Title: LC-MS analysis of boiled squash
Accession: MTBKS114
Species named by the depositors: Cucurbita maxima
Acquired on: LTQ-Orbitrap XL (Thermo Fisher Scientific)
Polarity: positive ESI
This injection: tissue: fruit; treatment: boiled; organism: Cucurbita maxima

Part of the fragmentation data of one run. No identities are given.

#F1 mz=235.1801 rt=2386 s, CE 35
86.0110 : 1.00
87.0483 : 0.05

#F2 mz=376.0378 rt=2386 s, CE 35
307.9936 : 1.00
309.0838 : 0.04

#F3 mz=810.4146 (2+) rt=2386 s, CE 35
666.0927 : 0.22
679.8708 : 0.55
680.5168 : 0.39
722.6461 : 0.20
736.3549 : 1.00
737.0709 : 0.72
787.8279 : 0.14
788.5858 : 0.15
793.6380 : 0.11
1065.4094 : 0.11
1164.4163 : 0.30
1165.5105 : 0.17
1221.5061 : 0.12
1222.4885 : 0.08

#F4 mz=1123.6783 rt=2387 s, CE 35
863.4375 : 0.03
881.3218 : 0.01
898.5736 : 0.02
948.6443 : 0.01
994.5325 : 0.08
1037.5419 : 0.04
1061.6788 : 0.02
1065.5983 : 1.00
1066.5925 : 0.02
1095.5911 : 0.03
1105.6140 : 0.24

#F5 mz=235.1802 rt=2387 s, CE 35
86.0273 : 1.00
87.0624 : 0.05

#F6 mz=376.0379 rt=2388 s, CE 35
307.9594 : 1.00
308.8849 : 0.02

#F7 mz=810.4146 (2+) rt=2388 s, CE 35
665.8022 : 0.14
666.5240 : 0.12
679.7570 : 0.54
680.5322 : 0.43
722.5627 : 0.21
736.3721 : 1.00
737.0125 : 0.73
788.0164 : 0.29
793.6391 : 0.13
1065.4097 : 0.14
1164.4091 : 0.32
1165.4945 : 0.21
1221.4904 : 0.14
1222.6180 : 0.10

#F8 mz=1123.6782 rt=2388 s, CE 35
863.4254 : 0.03
898.5431 : 0.02
948.6356 : 0.02
994.5244 : 0.09
1037.6296 : 0.05
1061.7139 : 0.01
1065.5713 : 1.00
1066.5752 : 0.03
1095.5990 : 0.03
1105.6259 : 0.23

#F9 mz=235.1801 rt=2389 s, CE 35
86.0130 : 1.00
87.0406 : 0.04

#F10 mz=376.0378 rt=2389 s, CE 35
307.9689 : 1.00
308.9347 : 0.09

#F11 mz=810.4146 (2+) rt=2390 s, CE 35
666.0743 : 0.21
680.0466 : 0.73
681.1514 : 0.12
722.5865 : 0.18
727.7733 : 0.07
736.3808 : 1.00
737.0181 : 0.67
788.1161 : 0.26
793.2143 : 0.11
1065.4423 : 0.13
1164.5007 : 0.29
1165.4944 : 0.18
1221.4762 : 0.11
1222.5037 : 0.09

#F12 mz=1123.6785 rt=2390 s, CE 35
863.5432 : 0.02
898.4343 : 0.02
948.7219 : 0.01
994.5514 : 0.08
1037.5920 : 0.04
1061.7169 : 0.01
1065.5737 : 1.00
1066.6235 : 0.02
1095.5237 : 0.03
1105.6060 : 0.24

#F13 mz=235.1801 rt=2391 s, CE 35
86.0381 : 1.00
87.1095 : 0.05

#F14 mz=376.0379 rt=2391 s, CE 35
307.9753 : 1.00
309.0194 : 0.06

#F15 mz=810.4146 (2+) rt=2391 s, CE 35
665.8566 : 0.14
666.5554 : 0.10
679.7550 : 0.45
680.5687 : 0.45
722.5283 : 0.20
736.3419 : 1.00
737.0369 : 0.78
787.7637 : 0.15
788.5385 : 0.14
793.1039 : 0.11
1065.3864 : 0.10
1164.4573 : 0.29
1165.4585 : 0.20
1221.4313 : 0.13

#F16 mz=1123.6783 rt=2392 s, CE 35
863.4214 : 0.03
898.5179 : 0.02
948.6349 : 0.01
994.5789 : 0.08
1037.6219 : 0.05
1061.6359 : 0.02
1065.6025 : 1.00
1066.5559 : 0.02
1095.5820 : 0.03
1105.6317 : 0.25

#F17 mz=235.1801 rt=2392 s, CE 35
86.0310 : 1.00
87.0000 : 0.06

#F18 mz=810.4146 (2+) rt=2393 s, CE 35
666.0728 : 0.25
679.5257 : 0.11
680.2239 : 0.78
722.6060 : 0.20
736.3620 : 1.00
737.0247 : 0.72
787.7849 : 0.14
788.5272 : 0.15
793.2226 : 0.12
1065.4349 : 0.14
1164.4709 : 0.28
1165.4739 : 0.17
1221.4474 : 0.12
1222.5054 : 0.08

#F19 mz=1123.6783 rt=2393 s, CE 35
863.4165 : 0.03
898.5529 : 0.02
948.6002 : 0.01
994.5461 : 0.07
1037.6362 : 0.04
1061.7391 : 0.02
1065.5634 : 1.00
1066.5874 : 0.02
1095.5371 : 0.03
1105.5801 : 0.24

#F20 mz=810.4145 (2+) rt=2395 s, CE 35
666.1076 : 0.19
679.5334 : 0.10
680.1782 : 0.78
722.8460 : 0.21
736.3175 : 1.00
737.0746 : 0.71
787.7562 : 0.14
788.5464 : 0.16
793.1218 : 0.08
1065.5210 : 0.12
1164.5127 : 0.29
1165.4873 : 0.16
1221.5818 : 0.12
1222.5254 : 0.07

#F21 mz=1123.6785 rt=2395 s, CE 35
863.4319 : 0.03
898.5420 : 0.02
948.6459 : 0.01
994.5662 : 0.08
1037.6177 : 0.04
1061.7605 : 0.01
1065.5474 : 1.00
1066.6772 : 0.02
1095.6638 : 0.04
1105.6608 : 0.25

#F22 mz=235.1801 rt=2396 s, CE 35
86.0131 : 1.00
87.0832 : 0.05

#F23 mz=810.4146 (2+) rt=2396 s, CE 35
665.8472 : 0.08
666.5637 : 0.08
680.0029 : 0.49
681.0013 : 0.07
722.6212 : 0.11
735.9871 : 0.07
736.7458 : 1.00
788.1298 : 0.18
793.1259 : 0.06
1065.5270 : 0.07
1164.4574 : 0.19
1165.4843 : 0.12
1221.4464 : 0.07
1222.4792 : 0.05

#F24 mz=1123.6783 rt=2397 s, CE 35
863.4833 : 0.03
898.5168 : 0.02
948.6925 : 0.01
994.5955 : 0.07
1037.5811 : 0.04
1061.6212 : 0.02
1065.5369 : 1.00
1066.5697 : 0.03
1095.7310 : 0.03
1105.5846 : 0.24

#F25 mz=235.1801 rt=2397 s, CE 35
86.0028 : 1.00
87.1016 : 0.05

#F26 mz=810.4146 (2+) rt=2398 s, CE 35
666.1456 : 0.14
679.7581 : 0.30
680.4812 : 0.30
722.6034 : 0.13
736.5544 : 1.00
737.4430 : 0.13
788.0670 : 0.14
793.1024 : 0.05
1065.4240 : 0.08
1066.3916 : 0.04
1164.4822 : 0.20
1165.4677 : 0.10
1221.4503 : 0.08
1222.4712 : 0.06

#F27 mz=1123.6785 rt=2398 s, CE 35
863.4651 : 0.03
898.4697 : 0.02
948.6486 : 0.01
994.4957 : 0.08
1037.5864 : 0.04
1061.6666 : 0.01
1065.5803 : 1.00
1066.6195 : 0.03
1095.6162 : 0.04
1105.5544 : 0.24

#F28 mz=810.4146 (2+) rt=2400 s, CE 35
666.0955 : 0.25
679.8986 : 0.58
680.6181 : 0.43
722.3853 : 0.14
723.0494 : 0.13
736.2994 : 1.00
737.0665 : 0.78
787.7780 : 0.16
788.4148 : 0.12
793.6560 : 0.10
1065.4384 : 0.14
1164.4655 : 0.30
1165.5209 : 0.19
1221.5037 : 0.13

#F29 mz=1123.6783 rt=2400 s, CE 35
863.4855 : 0.02
898.6388 : 0.02
948.5997 : 0.02
994.5171 : 0.08
1037.6387 : 0.04
1061.7013 : 0.02
1065.5906 : 1.00
1066.5642 : 0.02
1095.5604 : 0.03
1105.6187 : 0.24

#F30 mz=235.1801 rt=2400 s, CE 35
86.0127 : 1.00
87.0634 : 0.05

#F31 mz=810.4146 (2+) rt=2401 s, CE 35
665.9312 : 0.11
666.7428 : 0.05
679.8832 : 0.36
680.5167 : 0.24
722.3549 : 0.07
723.2133 : 0.09
736.5689 : 1.00
737.4914 : 0.11
788.1078 : 0.18
793.6149 : 0.06
1065.4058 : 0.08
1164.4534 : 0.21
1165.5315 : 0.12
1221.5100 : 0.08

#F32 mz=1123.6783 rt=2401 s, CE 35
863.3756 : 0.04
898.5282 : 0.02
948.5890 : 0.01
994.5358 : 0.08
1037.6068 : 0.04
1061.7502 : 0.01
1065.5165 : 1.00
1066.5544 : 0.03
1095.6013 : 0.04
1105.6060 : 0.25

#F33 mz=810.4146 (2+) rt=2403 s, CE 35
665.7966 : 0.12
666.5469 : 0.15
680.0115 : 0.79
681.0131 : 0.12
722.3414 : 0.12
723.0643 : 0.14
736.3394 : 1.00
737.0921 : 0.78
787.8706 : 0.15
788.5611 : 0.15
1065.3937 : 0.11
1164.4973 : 0.32
1165.5182 : 0.17
1221.5199 : 0.13

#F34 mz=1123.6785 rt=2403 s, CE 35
862.9803 : 0.01
863.6006 : 0.02
898.4681 : 0.02
948.5283 : 0.02
994.4727 : 0.08
1037.5980 : 0.04
1061.5687 : 0.01
1065.5917 : 1.00
1066.6202 : 0.02
1095.5093 : 0.04
1105.6072 : 0.24

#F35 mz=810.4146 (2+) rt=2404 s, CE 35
666.0384 : 0.22
680.0698 : 0.92
681.0569 : 0.11
722.4286 : 0.13
723.0698 : 0.14
736.3488 : 0.80
736.9976 : 1.00
788.0257 : 0.31
793.1422 : 0.11
1065.3785 : 0.14
1164.4233 : 0.31
1165.4985 : 0.17
1221.4812 : 0.14
1222.5513 : 0.09

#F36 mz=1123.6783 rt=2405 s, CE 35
863.4962 : 0.03
898.4866 : 0.02
948.6315 : 0.01
994.6768 : 0.07
1037.5889 : 0.05
1061.7332 : 0.01
1065.6091 : 1.00
1066.6626 : 0.02
1095.6188 : 0.03
1105.5796 : 0.24

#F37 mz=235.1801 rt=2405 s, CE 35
86.0423 : 1.00
87.0299 : 0.05

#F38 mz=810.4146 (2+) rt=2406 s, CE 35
665.7958 : 0.07
666.5968 : 0.05
680.0469 : 0.47
680.9901 : 0.09
722.7443 : 0.15
736.0053 : 0.08
736.6683 : 1.00
788.0345 : 0.18
793.1451 : 0.07
793.9955 : 0.05
1065.3997 : 0.07
1164.4170 : 0.18
1165.5212 : 0.12
1221.5090 : 0.08

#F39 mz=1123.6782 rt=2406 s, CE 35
863.5469 : 0.02
898.4851 : 0.01
948.5558 : 0.01
994.4998 : 0.08
1037.5791 : 0.04
1061.7334 : 0.02
1065.5815 : 1.00
1066.5273 : 0.02
1095.5912 : 0.03
1105.5874 : 0.23

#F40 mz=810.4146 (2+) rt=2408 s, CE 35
666.0966 : 0.12
679.8026 : 0.32
680.4872 : 0.28
722.3430 : 0.05
722.9980 : 0.09
736.5396 : 1.00
737.5901 : 0.16
788.0258 : 0.18
793.6947 : 0.07
1065.3976 : 0.07
1164.4778 : 0.17
1165.4987 : 0.13
1221.4633 : 0.09
1222.5332 : 0.06

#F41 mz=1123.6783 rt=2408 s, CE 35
863.4861 : 0.02
898.4929 : 0.02
948.6069 : 0.02
994.5493 : 0.07
1037.6025 : 0.04
1061.6923 : 0.02
1065.6128 : 1.00
1066.6732 : 0.02
1095.5579 : 0.03
1105.6165 : 0.24

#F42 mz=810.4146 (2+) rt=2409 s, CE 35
665.8755 : 0.08
679.7541 : 0.30
680.5028 : 0.30
722.5938 : 0.13
736.0049 : 0.13
736.6199 : 1.00
737.4855 : 0.16
787.8145 : 0.10
788.6218 : 0.10
793.1644 : 0.08
1065.4069 : 0.08
1164.5100 : 0.23
1165.5073 : 0.10
1221.4824 : 0.09

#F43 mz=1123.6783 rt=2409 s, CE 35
863.3749 : 0.03
881.4757 : 0.01
898.5319 : 0.02
948.4469 : 0.01
994.6218 : 0.07
1037.6110 : 0.05
1061.5789 : 0.01
1065.5294 : 1.00
1066.6495 : 0.02
1095.5632 : 0.04
1105.5824 : 0.25

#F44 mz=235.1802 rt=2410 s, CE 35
86.0018 : 1.00
87.0136 : 0.06

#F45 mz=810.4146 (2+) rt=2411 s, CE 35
666.0518 : 0.23
679.9919 : 0.78
680.8868 : 0.16
722.3907 : 0.11
723.0470 : 0.14
736.3057 : 1.00
737.0807 : 0.87
787.8392 : 0.17
788.6009 : 0.16
793.1530 : 0.13
1065.4153 : 0.14
1164.4716 : 0.30
1165.5552 : 0.18
1221.5281 : 0.15

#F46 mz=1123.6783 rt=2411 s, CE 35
863.6029 : 0.02
898.5842 : 0.02
948.5424 : 0.01
994.5762 : 0.07
1037.6243 : 0.04
1061.6339 : 0.02
1065.5367 : 1.00
1066.5685 : 0.02
1095.6555 : 0.03
1105.5869 : 0.26

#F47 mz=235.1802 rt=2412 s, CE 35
86.0181 : 1.00
87.0071 : 0.04

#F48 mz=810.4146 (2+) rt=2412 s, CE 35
665.8701 : 0.13
666.6053 : 0.12
680.0490 : 0.86
680.9836 : 0.13
722.6413 : 0.18
736.3605 : 1.00
737.0312 : 0.73
787.8020 : 0.13
788.5314 : 0.16
1065.4661 : 0.15
1164.4618 : 0.32
1165.5078 : 0.18
1221.5000 : 0.12
1222.5413 : 0.10

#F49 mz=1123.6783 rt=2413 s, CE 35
863.5707 : 0.02
898.6021 : 0.02
948.6173 : 0.02
994.5791 : 0.08
1037.6340 : 0.05
1061.6422 : 0.01
1065.5935 : 1.00
1066.7520 : 0.02
1095.6947 : 0.03
1105.5955 : 0.25

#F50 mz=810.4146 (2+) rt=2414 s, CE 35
666.0921 : 0.22
680.0416 : 0.87
680.9203 : 0.10
722.6064 : 0.22
727.6089 : 0.08
736.2665 : 1.00
736.8922 : 0.75
737.5309 : 0.19
788.0709 : 0.24
793.1232 : 0.13
1065.4297 : 0.14
1164.4083 : 0.30
1165.5460 : 0.17
1221.4578 : 0.13

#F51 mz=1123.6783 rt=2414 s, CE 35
863.5032 : 0.03
898.5625 : 0.02
948.6312 : 0.01
994.5447 : 0.07
1037.5752 : 0.04
1061.6674 : 0.02
1065.5662 : 1.00
1066.5535 : 0.02
1095.6218 : 0.04
1105.5955 : 0.25

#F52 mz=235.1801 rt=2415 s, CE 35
86.0263 : 1.00
87.0798 : 0.05

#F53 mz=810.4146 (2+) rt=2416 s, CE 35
665.8740 : 0.18
666.6041 : 0.11
680.0068 : 0.75
680.9255 : 0.18
722.5237 : 0.19
736.3156 : 1.00
737.0306 : 0.93
787.8926 : 0.17
788.6218 : 0.17
1065.4978 : 0.14
1164.4668 : 0.35
1165.5200 : 0.17
1221.4633 : 0.13
1222.4977 : 0.09

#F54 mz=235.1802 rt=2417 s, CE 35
86.0241 : 1.00
87.0974 : 0.05

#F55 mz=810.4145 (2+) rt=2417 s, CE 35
666.0939 : 0.13
679.7888 : 0.27
680.4816 : 0.29
722.6351 : 0.14
727.7226 : 0.06
735.8915 : 0.05
736.6098 : 1.00
737.5248 : 0.11
788.0983 : 0.14
793.6277 : 0.07
1065.4753 : 0.08
1164.5305 : 0.19
1165.5442 : 0.10
1221.4709 : 0.08

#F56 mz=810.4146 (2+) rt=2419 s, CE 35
666.0875 : 0.14
680.0278 : 0.50
681.0074 : 0.07
722.3519 : 0.08
723.1151 : 0.08
736.5287 : 1.00
737.3988 : 0.13
788.0854 : 0.17
793.1028 : 0.06
1065.3673 : 0.08
1164.4431 : 0.20
1165.5471 : 0.10
1221.4968 : 0.09
1222.4705 : 0.05

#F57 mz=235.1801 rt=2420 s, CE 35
86.0611 : 1.00
87.1154 : 0.05

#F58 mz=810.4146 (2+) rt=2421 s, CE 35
666.1343 : 0.24
680.0403 : 0.84
681.1092 : 0.12
722.4880 : 0.16
736.3790 : 1.00
737.0158 : 0.85
787.8262 : 0.15
788.6058 : 0.14
793.2170 : 0.08
1065.3999 : 0.14
1164.4548 : 0.31
1165.5159 : 0.19
1221.4764 : 0.11
1222.5466 : 0.09

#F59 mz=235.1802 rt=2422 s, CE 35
86.0551 : 1.00
87.0609 : 0.05

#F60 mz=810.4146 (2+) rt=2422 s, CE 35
665.8632 : 0.13
666.5453 : 0.13
680.0198 : 0.77
680.9908 : 0.12
722.6293 : 0.22
736.3860 : 1.00
736.9991 : 0.78
787.8420 : 0.18
788.5768 : 0.14
793.5552 : 0.11
1065.4087 : 0.13
1164.5066 : 0.32
1165.5452 : 0.17
1221.4136 : 0.14

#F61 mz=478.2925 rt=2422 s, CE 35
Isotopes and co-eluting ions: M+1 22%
155.0775 : 0.01
263.3167 : 0.06
306.3400 : 0.02
337.2927 : 0.85
417.0521 : 0.05
460.1441 : 1.00

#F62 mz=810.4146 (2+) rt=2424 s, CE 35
666.0826 : 0.21
679.8065 : 0.43
680.4954 : 0.42
722.4040 : 0.14
723.1707 : 0.15
727.6785 : 0.10
736.3469 : 1.00
737.0462 : 0.76
788.0349 : 0.21
793.1924 : 0.11
1065.4451 : 0.15
1164.4540 : 0.28
1165.4604 : 0.19
1221.5770 : 0.14

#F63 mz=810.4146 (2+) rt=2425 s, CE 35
666.0996 : 0.17
679.8399 : 0.35
680.5556 : 0.26
722.6130 : 0.12
727.6989 : 0.05
736.5607 : 1.00
737.4848 : 0.12
788.0775 : 0.15
793.1393 : 0.07
1065.4574 : 0.09
1164.4218 : 0.19
1165.5493 : 0.12
1221.6011 : 0.09
1222.6028 : 0.04

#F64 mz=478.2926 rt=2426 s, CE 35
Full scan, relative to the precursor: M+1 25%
245.2262 : 0.02
263.1488 : 0.07
306.3599 : 0.02
337.2983 : 0.90
417.0192 : 0.06
460.1023 : 1.00

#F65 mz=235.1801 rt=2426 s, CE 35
86.0149 : 1.00
87.1464 : 0.06

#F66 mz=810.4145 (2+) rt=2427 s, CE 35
665.7961 : 0.12
666.5212 : 0.16
680.0204 : 0.94
681.0109 : 0.18
722.6149 : 0.16
736.2820 : 1.00
737.0893 : 0.90
787.9129 : 0.23
788.7252 : 0.12
793.4036 : 0.16
1065.4204 : 0.16
1164.4812 : 0.34
1165.5389 : 0.15
1221.5223 : 0.11

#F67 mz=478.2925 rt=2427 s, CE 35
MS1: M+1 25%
245.2782 : 0.03
263.2430 : 0.04
337.2877 : 0.94
417.1781 : 0.04
460.0884 : 1.00

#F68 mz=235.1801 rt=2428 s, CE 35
86.0656 : 1.00
87.1115 : 0.05

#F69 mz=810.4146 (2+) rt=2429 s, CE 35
666.0817 : 0.14
680.0349 : 0.48
722.5800 : 0.12
727.6266 : 0.05
736.5558 : 1.00
737.5660 : 0.12
787.8059 : 0.10
788.4195 : 0.09
793.1888 : 0.07
1065.4680 : 0.09
1164.4988 : 0.19
1165.5116 : 0.12
1221.4923 : 0.08
1222.5374 : 0.05

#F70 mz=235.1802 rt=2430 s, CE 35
85.9726 : 1.00
87.0279 : 0.06

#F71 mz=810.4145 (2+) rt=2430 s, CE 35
666.0636 : 0.15
679.8129 : 0.31
680.4866 : 0.30
722.5771 : 0.13
735.9169 : 0.04
736.6860 : 1.00
788.0031 : 0.14
793.1430 : 0.05
1065.4475 : 0.09
1066.4330 : 0.04
1164.4585 : 0.18
1165.5012 : 0.12
1221.4573 : 0.09
1222.5394 : 0.06

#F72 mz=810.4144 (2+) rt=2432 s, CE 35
665.8879 : 0.15
666.5539 : 0.13
679.7807 : 0.49
680.5222 : 0.43
722.5921 : 0.19
736.3732 : 1.00
737.0125 : 0.73
787.9080 : 0.18
788.5809 : 0.12
793.4010 : 0.12
1065.3923 : 0.10
1164.5333 : 0.28
1165.5627 : 0.18
1221.4828 : 0.14

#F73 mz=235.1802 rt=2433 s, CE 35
86.0070 : 1.00
87.0635 : 0.06

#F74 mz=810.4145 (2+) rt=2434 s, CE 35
665.8286 : 0.12
666.6147 : 0.06
679.7749 : 0.32
680.5239 : 0.30
722.5910 : 0.13
736.5938 : 1.00
737.5067 : 0.11
788.0095 : 0.17
793.1246 : 0.07
1065.4307 : 0.08
1164.4961 : 0.19
1165.5089 : 0.10
1221.4387 : 0.07
1222.5005 : 0.06

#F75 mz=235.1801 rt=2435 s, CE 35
86.0463 : 1.00
87.0808 : 0.06

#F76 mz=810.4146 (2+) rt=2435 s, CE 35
665.7939 : 0.09
666.5663 : 0.16
679.8071 : 0.46
680.5245 : 0.46
722.4111 : 0.09
736.3923 : 1.00
737.0440 : 0.73
788.0118 : 0.25
793.2120 : 0.09
793.9892 : 0.09
1065.5043 : 0.14
1164.4575 : 0.29
1165.5061 : 0.16
1221.4348 : 0.13

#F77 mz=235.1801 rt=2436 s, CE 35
86.0066 : 1.00
87.0118 : 0.06

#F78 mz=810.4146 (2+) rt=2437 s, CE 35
666.1056 : 0.18
679.8354 : 0.52
680.5860 : 0.36
722.3391 : 0.11
723.0905 : 0.11
736.3916 : 1.00
737.1692 : 0.56
788.0947 : 0.23
793.2191 : 0.13
1065.4526 : 0.13
1164.4130 : 0.28
1165.4663 : 0.15
1221.4006 : 0.11
1222.4427 : 0.08

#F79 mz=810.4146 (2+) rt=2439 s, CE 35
665.8553 : 0.08
666.5555 : 0.07
679.7593 : 0.30
680.5134 : 0.28
722.5997 : 0.15
736.5649 : 1.00
737.4116 : 0.13
787.7867 : 0.10
788.5211 : 0.10
793.2026 : 0.07
1065.4547 : 0.07
1164.4795 : 0.20
1165.4972 : 0.10
1221.4838 : 0.08

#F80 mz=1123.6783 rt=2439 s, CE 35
863.4070 : 0.03
898.6222 : 0.02
948.6581 : 0.02
994.5055 : 0.08
1037.5640 : 0.05
1061.6510 : 0.02
1065.5758 : 1.00
1066.5283 : 0.02
1095.5992 : 0.03
1105.5984 : 0.25

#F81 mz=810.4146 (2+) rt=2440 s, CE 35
665.8527 : 0.12
666.5746 : 0.12
680.0212 : 0.78
680.9747 : 0.13
722.6372 : 0.19
736.3268 : 1.00
737.0760 : 0.74
788.0479 : 0.23
793.3479 : 0.11
1065.3761 : 0.11
1164.4592 : 0.29
1165.4907 : 0.17
1221.5287 : 0.12
1222.5135 : 0.09

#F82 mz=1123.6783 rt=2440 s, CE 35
863.4927 : 0.02
898.6058 : 0.02
948.5643 : 0.01
994.5671 : 0.07
1037.6285 : 0.04
1061.7587 : 0.01
1065.6283 : 1.00
1066.6160 : 0.02
1095.6047 : 0.04
1105.6013 : 0.24

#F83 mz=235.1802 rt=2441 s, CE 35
85.9954 : 1.00
87.0992 : 0.06

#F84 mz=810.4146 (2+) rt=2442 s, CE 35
666.0599 : 0.14
679.8293 : 0.36
680.5540 : 0.27
722.5822 : 0.14
736.5786 : 1.00
737.3745 : 0.13
787.7518 : 0.08
788.5657 : 0.10
793.5264 : 0.06
1065.4421 : 0.09
1164.5635 : 0.23
1165.5386 : 0.09
1221.5779 : 0.09
1222.5168 : 0.06

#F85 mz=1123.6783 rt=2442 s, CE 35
863.4583 : 0.03
898.4971 : 0.02
948.6417 : 0.02
994.5298 : 0.07
1037.6477 : 0.04
1061.6393 : 0.01
1065.5759 : 1.00
1066.6237 : 0.02
1095.7400 : 0.03
1105.5795 : 0.24

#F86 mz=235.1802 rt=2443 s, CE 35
86.0266 : 1.00
87.0848 : 0.05

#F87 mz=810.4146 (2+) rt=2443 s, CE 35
666.2396 : 0.24
679.8218 : 0.47
680.5746 : 0.42
722.5722 : 0.21
727.9575 : 0.06
736.3817 : 1.00
737.0474 : 0.77
788.1919 : 0.31
1065.4199 : 0.13
1066.4642 : 0.08
1164.5574 : 0.30
1165.4597 : 0.19
1221.4987 : 0.13
1222.5657 : 0.10

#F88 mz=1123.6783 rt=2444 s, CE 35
863.5865 : 0.02
898.5315 : 0.02
948.5616 : 0.02
994.4659 : 0.08
1037.5715 : 0.05
1061.6604 : 0.02
1065.5994 : 1.00
1066.6187 : 0.02
1095.5746 : 0.04
1105.5984 : 0.25

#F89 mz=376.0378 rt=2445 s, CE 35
307.9333 : 1.00
308.9155 : 0.06

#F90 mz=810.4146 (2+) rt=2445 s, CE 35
665.8367 : 0.12
666.5352 : 0.16
679.8290 : 0.51
680.4885 : 0.48
722.6103 : 0.22
736.2906 : 1.00
737.0167 : 1.00
788.0412 : 0.27
793.0972 : 0.11
1065.4409 : 0.14
1164.4945 : 0.33
1165.5470 : 0.20
1221.5563 : 0.11
1222.5270 : 0.11

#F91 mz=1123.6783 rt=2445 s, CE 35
863.4586 : 0.03
898.5134 : 0.02
948.5950 : 0.02
994.5378 : 0.08
1037.6467 : 0.04
1061.6406 : 0.01
1065.5618 : 1.00
1066.6658 : 0.02
1095.5776 : 0.03
1105.5894 : 0.24
